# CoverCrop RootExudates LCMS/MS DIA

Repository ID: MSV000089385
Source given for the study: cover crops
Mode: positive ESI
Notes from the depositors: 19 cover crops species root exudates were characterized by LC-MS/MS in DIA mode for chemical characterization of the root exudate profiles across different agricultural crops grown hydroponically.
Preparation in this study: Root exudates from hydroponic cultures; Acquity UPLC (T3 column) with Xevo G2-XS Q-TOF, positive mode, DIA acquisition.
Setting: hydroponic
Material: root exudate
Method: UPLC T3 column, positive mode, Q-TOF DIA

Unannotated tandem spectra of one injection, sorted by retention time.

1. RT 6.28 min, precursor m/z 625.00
Peak m/z = 124.112 152.107 222.128 238.159 252.176 254.190 258.222 268.206 270.221 292.188 461.215 477.303 485.178 571.178
intensity = 38 89 79 51 54 79 52 42 35 52 100 55 93 58

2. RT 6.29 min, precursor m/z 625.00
Peak m/z = 152.107 222.127 238.158 252.175 254.190 258.222 266.191 268.206 270.221 292.189 461.214 477.303 485.177 571.178
intensity = 55 63 36 41 64 48 28 42 35 32 100 47 87 59

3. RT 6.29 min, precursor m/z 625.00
Peak m/z = 152.107 222.128 238.159 252.175 254.190 258.222 266.191 268.206 270.222 427.230 461.215 477.304 485.179 571.178
intensity = 31 63 30 34 58 48 26 54 36 29 100 49 79 60

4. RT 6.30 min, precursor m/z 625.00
Peak m/z = 149.024 222.127 242.190 252.175 254.190 258.222 266.191 268.206 270.221 461.215 477.303 485.178 521.329 571.179
intensity = 29 69 32 36 59 59 33 95 46 100 58 62 36 57

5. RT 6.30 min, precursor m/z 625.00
Peak m/z = 149.024 207.065 222.128 242.191 252.176 254.191 258.222 266.191 268.206 270.221 461.215 477.303 521.330 571.179
intensity = 23 23 54 29 27 37 45 25 100 34 56 40 32 27

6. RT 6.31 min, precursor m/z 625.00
Peak m/z = 149.023 207.066 222.128 242.191 252.175 254.190 258.222 266.191 268.206 269.209 270.221 461.215 477.303 521.329
intensity = 21 20 46 22 23 28 41 21 100 19 31 38 33 30

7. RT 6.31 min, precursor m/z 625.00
Peak m/z = 149.023 207.066 222.128 242.190 252.175 254.191 258.222 266.191 268.206 270.221 432.310 461.214 477.303 521.329
intensity = 22 22 46 24 25 34 57 23 100 34 22 34 35 37

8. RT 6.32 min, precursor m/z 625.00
Peak m/z = 149.024 207.066 222.128 236.143 252.175 254.190 258.222 266.191 268.206 270.222 432.311 461.214 477.303 521.329
intensity = 30 27 49 27 35 52 91 36 100 54 28 42 51 55

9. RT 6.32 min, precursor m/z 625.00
Peak m/z = 149.024 222.127 252.175 254.191 258.222 266.191 268.206 270.222 284.068 299.092 353.230 461.215 477.303 521.329
intensity = 22 30 30 53 100 38 58 44 32 24 24 33 46 52

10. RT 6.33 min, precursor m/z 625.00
Peak m/z = 252.175 254.190 258.222 266.191 268.206 270.222 284.068 299.092 353.229 416.315 461.214 477.303 521.329 607.331
intensity = 35 55 100 40 31 42 40 34 28 29 23 39 53 21

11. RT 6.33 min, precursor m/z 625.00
Peak m/z = 149.023 207.066 252.175 254.190 258.222 266.191 270.221 284.068 299.091 353.229 380.184 416.316 477.304 521.329
intensity = 35 22 41 61 100 50 43 49 38 29 28 44 40 54

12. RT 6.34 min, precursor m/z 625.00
Peak m/z = 121.029 149.023 207.065 252.175 254.191 258.222 266.190 270.222 284.068 299.091 380.183 416.315 477.303 521.329
intensity = 31 95 38 56 65 100 62 52 55 43 37 50 39 66

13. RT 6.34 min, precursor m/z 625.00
Peak m/z = 121.028 149.024 207.066 252.175 254.191 258.222 266.191 270.222 284.069 380.183 395.074 416.316 417.055 521.329
intensity = 34 100 33 28 28 39 30 24 19 20 58 20 19 32

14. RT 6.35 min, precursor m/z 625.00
Peak m/z = 121.028 149.023 207.065 252.175 254.191 258.222 266.190 270.222 380.183 395.074 396.077 411.039 417.055 521.330
intensity = 37 100 32 17 14 18 15 12 10 85 16 9 15 17

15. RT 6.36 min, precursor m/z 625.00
Peak m/z = 121.028 149.023 150.027 207.065 252.175 254.190 258.221 266.191 270.221 395.073 396.077 411.039 417.055 521.329
intensity = 34 89 7 28 9 8 10 8 8 100 19 8 12 10

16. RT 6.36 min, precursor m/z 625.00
Peak m/z = 121.028 149.023 150.027 151.032 207.065 252.175 254.191 258.221 270.222 395.073 396.077 411.039 417.055 521.329
intensity = 28 75 6 10 23 6 6 6 6 100 20 6 9 7

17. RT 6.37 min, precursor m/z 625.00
Peak m/z = 121.028 149.023 150.027 151.033 207.065 222.128 254.190 258.222 270.222 395.073 396.077 411.040 417.056 521.329
intensity = 30 82 7 21 25 8 7 7 7 100 20 8 10 8

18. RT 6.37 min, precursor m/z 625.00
Peak m/z = 121.029 149.023 151.033 207.065 222.128 236.144 254.191 258.222 270.222 395.074 396.077 411.040 417.056 521.329
intensity = 33 91 41 27 16 11 11 10 10 100 19 8 13 11

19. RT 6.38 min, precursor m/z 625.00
Peak m/z = 121.028 149.023 151.033 207.065 222.128 233.111 236.144 254.191 258.222 270.222 395.073 396.077 417.056 521.329
intensity = 34 100 75 28 39 15 20 17 17 16 90 16 16 18

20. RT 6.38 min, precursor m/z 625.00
Peak m/z = 121.029 149.024 151.033 207.066 222.128 233.112 236.143 252.175 254.190 258.221 270.222 395.073 461.214 521.329
intensity = 30 85 100 23 70 20 35 16 24 26 23 50 14 25

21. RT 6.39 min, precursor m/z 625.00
Peak m/z = 149.024 151.033 222.128 230.118 233.111 236.143 252.175 254.191 258.222 270.221 395.073 455.225 461.215 521.329
intensity = 62 100 94 21 20 58 24 31 33 31 20 31 27 33

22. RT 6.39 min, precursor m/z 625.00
Peak m/z = 148.040 149.024 151.033 222.128 230.118 236.144 252.175 254.190 258.222 266.191 270.222 455.226 461.214 521.329
intensity = 34 43 72 100 42 80 28 35 39 20 37 63 40 36

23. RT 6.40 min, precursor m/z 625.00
Peak m/z = 148.039 149.024 151.033 222.128 230.118 236.144 252.175 254.190 258.222 270.222 272.238 455.225 461.215 521.330
intensity = 48 35 44 92 59 100 40 39 46 45 27 93 57 40

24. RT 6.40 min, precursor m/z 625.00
Peak m/z = 148.039 149.024 222.128 230.118 236.144 252.175 254.191 258.222 270.222 272.238 455.225 461.215 493.169 521.329
intensity = 50 30 63 62 100 42 38 45 41 47 94 67 36 36

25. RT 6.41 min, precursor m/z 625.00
Peak m/z = 148.040 222.128 230.118 236.144 252.175 254.190 258.222 270.222 272.237 455.225 461.215 493.168 521.329 565.356
intensity = 46 47 57 100 54 39 52 49 81 88 93 50 42 35

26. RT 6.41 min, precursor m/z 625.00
Peak m/z = 148.039 222.128 230.118 236.143 252.175 254.191 258.222 270.221 272.237 455.225 461.215 493.168 521.329 565.355
intensity = 28 28 38 80 50 38 50 47 93 50 100 49 37 36

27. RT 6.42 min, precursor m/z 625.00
Peak m/z = 236.144 252.175 254.191 258.223 265.107 266.191 270.222 272.238 455.225 461.215 462.219 493.168 521.329 565.356
intensity = 54 39 30 41 20 24 41 88 21 100 22 44 30 31

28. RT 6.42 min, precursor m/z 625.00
Peak m/z = 236.143 252.175 254.190 258.222 265.108 266.191 270.222 272.237 461.214 462.219 493.168 517.241 521.329 565.355
intensity = 47 38 34 49 21 29 50 94 100 24 41 29 35 39

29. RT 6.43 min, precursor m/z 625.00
Peak m/z = 236.144 240.174 252.175 254.191 258.222 265.108 266.191 270.221 272.237 461.215 493.169 517.241 521.329 565.355
intensity = 36 27 40 42 57 23 39 59 100 94 40 45 39 48

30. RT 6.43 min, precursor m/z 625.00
Peak m/z = 236.143 240.175 252.175 254.191 258.222 265.108 266.191 270.222 272.238 461.215 493.169 517.240 521.330 565.356
intensity = 31 39 49 54 74 27 51 74 100 78 34 77 51 65

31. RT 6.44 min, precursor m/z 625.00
Peak m/z = 84.960 240.175 252.175 254.190 256.205 258.222 266.191 268.206 270.222 272.238 461.215 517.241 521.329 565.356
intensity = 27 44 50 57 27 82 53 25 76 81 40 100 47 72

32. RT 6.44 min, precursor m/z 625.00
Peak m/z = 149.023 240.175 252.175 254.191 256.206 258.221 266.191 268.206 270.222 272.238 517.241 518.245 521.330 565.356
intensity = 19 39 42 46 21 67 43 20 59 46 100 24 40 59

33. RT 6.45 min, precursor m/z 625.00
Peak m/z = 149.024 240.175 252.175 254.191 256.207 258.222 266.191 268.207 270.222 272.237 517.241 518.245 521.330 565.357
intensity = 18 33 36 37 18 56 35 21 46 27 100 24 31 50

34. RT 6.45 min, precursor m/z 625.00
Peak m/z = 84.960 149.023 240.175 252.175 254.191 258.222 266.191 268.206 270.222 272.238 517.241 518.245 521.329 565.356
intensity = 18 18 28 39 35 55 32 23 45 21 100 25 28 49

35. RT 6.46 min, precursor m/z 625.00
Peak m/z = 149.024 182.117 240.175 252.175 254.191 258.222 266.192 268.206 270.222 303.205 517.241 518.245 521.329 565.356
intensity = 28 22 34 46 44 62 32 33 52 22 100 24 29 54

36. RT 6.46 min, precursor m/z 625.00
Peak m/z = 148.039 149.024 182.118 240.175 252.175 254.190 258.222 266.191 268.206 270.222 303.204 517.241 521.329 565.356
intensity = 38 36 57 36 53 57 78 40 45 71 57 100 33 69

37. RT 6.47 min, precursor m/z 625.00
Peak m/z = 100.040 148.039 149.024 182.117 230.118 252.174 254.191 258.222 266.191 268.207 270.222 303.204 517.241 565.356
intensity = 59 50 43 97 50 52 79 96 46 55 87 100 85 83

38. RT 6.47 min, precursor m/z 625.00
Peak m/z = 100.040 148.040 182.118 230.118 252.175 254.191 258.222 266.191 268.206 270.222 303.204 517.242 565.356 571.179
intensity = 51 46 94 43 38 65 79 39 45 73 100 54 65 57

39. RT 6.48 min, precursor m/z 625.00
Peak m/z = 100.039 148.039 182.118 234.128 254.190 258.222 266.191 268.207 270.222 303.204 329.137 517.242 565.356 571.179
intensity = 52 41 93 38 75 89 49 48 88 100 55 46 68 82

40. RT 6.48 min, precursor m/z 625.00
Peak m/z = 182.118 234.128 254.191 258.222 266.191 268.206 270.222 303.204 329.137 439.358 455.226 517.242 565.356 571.179
intensity = 70 53 82 91 51 48 95 74 100 41 63 43 69 86

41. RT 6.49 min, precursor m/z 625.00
Peak m/z = 149.024 234.128 254.190 258.222 266.191 268.206 270.222 329.136 439.357 455.225 456.229 565.356 571.179 609.383
intensity = 17 29 36 38 22 21 41 87 34 100 20 28 20 17

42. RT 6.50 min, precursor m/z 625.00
Peak m/z = 149.023 207.066 234.128 254.190 258.222 266.191 270.222 329.136 330.140 439.356 455.225 456.229 565.356 609.381
intensity = 15 15 20 26 29 17 31 95 16 28 100 22 20 16

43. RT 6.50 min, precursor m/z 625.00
Peak m/z = 149.024 207.066 252.175 254.190 258.222 266.191 270.222 329.136 330.140 439.357 455.225 456.229 565.356 609.382
intensity = 18 15 14 23 25 16 31 100 17 19 91 18 17 15

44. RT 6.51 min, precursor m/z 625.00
Peak m/z = 149.023 207.065 240.175 252.174 254.191 258.222 266.191 270.222 272.238 329.136 330.139 455.225 565.355 609.381
intensity = 20 14 13 14 20 23 15 28 13 100 17 65 16 17

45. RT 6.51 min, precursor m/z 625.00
Peak m/z = 149.023 207.065 252.175 254.191 258.222 266.191 270.222 289.189 329.136 330.139 455.225 541.169 565.356 609.382
intensity = 21 16 15 19 20 16 28 15 100 17 38 19 15 17

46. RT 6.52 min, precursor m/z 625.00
Peak m/z = 149.023 207.065 254.191 258.222 265.107 266.191 270.222 289.189 313.105 329.136 330.140 455.225 541.168 609.381
intensity = 24 20 24 22 16 17 29 17 18 100 17 22 32 19

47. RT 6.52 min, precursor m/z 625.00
Peak m/z = 149.023 207.066 254.190 258.222 265.107 266.191 270.221 289.189 313.106 329.136 330.140 461.143 541.168 609.383
intensity = 31 28 29 24 20 20 32 18 23 100 18 18 48 23

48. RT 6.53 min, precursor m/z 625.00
Peak m/z = 149.024 207.065 229.047 254.190 258.222 265.107 266.191 270.221 280.206 313.104 329.136 453.116 541.168 609.382
intensity = 56 49 34 37 34 31 27 45 50 30 100 32 79 30

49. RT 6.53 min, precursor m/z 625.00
Peak m/z = 149.023 207.065 229.047 254.190 258.222 265.107 270.222 280.206 329.136 453.116 453.336 461.142 541.169 609.382
intensity = 80 75 58 41 40 40 48 100 71 61 48 39 92 35

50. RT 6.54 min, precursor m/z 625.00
Peak m/z = 149.023 207.065 229.047 254.191 258.222 265.107 270.222 280.206 329.136 373.219 453.116 453.336 461.142 541.168
intensity = 70 66 56 26 28 29 34 100 26 23 63 39 38 56

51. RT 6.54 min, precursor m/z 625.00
Peak m/z = 149.023 207.065 229.047 252.175 254.191 258.222 265.107 270.221 280.206 373.219 453.116 453.336 461.142 541.168
intensity = 71 70 61 21 26 25 32 30 100 24 69 31 46 44

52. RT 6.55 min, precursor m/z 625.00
Peak m/z = 149.023 207.065 229.047 252.175 254.191 258.222 265.107 270.222 280.206 373.219 453.115 453.335 461.142 541.168
intensity = 79 82 67 26 27 25 41 32 100 35 76 23 61 40

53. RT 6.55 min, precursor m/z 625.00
Peak m/z = 149.023 207.066 229.048 252.175 254.190 258.222 265.107 270.222 280.206 373.220 453.116 461.142 541.168 609.382
intensity = 93 100 75 33 36 32 59 41 97 61 92 96 49 33

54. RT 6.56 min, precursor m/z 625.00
Peak m/z = 149.023 207.065 229.047 254.191 265.107 268.206 270.222 280.206 373.220 453.116 461.142 517.241 541.168 609.382
intensity = 79 88 59 35 60 33 42 61 79 69 100 38 53 37

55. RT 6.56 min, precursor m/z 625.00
Peak m/z = 149.024 207.065 229.048 254.191 265.107 266.192 270.221 280.207 317.220 373.219 453.116 461.142 517.241 541.168
intensity = 65 75 42 34 56 34 39 40 46 100 44 91 44 61

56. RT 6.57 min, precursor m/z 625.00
Peak m/z = 149.024 207.065 229.048 254.191 265.108 266.190 268.205 270.222 317.220 373.219 453.116 461.142 517.241 541.168
intensity = 49 57 29 29 45 30 30 37 56 100 29 73 49 60

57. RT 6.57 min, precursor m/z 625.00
Peak m/z = 149.023 196.133 207.066 229.048 254.191 265.108 266.190 270.222 317.220 373.220 461.142 517.241 541.169 573.268
intensity = 45 26 53 26 25 39 30 32 50 100 65 48 49 28

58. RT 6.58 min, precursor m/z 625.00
Peak m/z = 149.023 207.066 229.047 254.190 265.107 266.191 270.222 317.220 373.220 453.116 461.142 517.241 541.168 573.267
intensity = 47 53 29 24 36 27 28 38 100 30 64 45 34 33

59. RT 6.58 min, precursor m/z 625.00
Peak m/z = 149.024 207.065 229.047 254.191 265.107 266.191 270.221 282.222 317.220 373.219 453.115 461.142 517.241 573.267
intensity = 47 53 29 22 42 25 25 30 24 100 35 71 35 40

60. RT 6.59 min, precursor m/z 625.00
Peak m/z = 149.023 207.066 229.047 254.191 265.107 266.191 270.222 282.222 373.220 416.317 453.115 461.142 517.241 573.267
intensity = 44 50 26 21 44 23 22 52 100 20 32 75 20 42
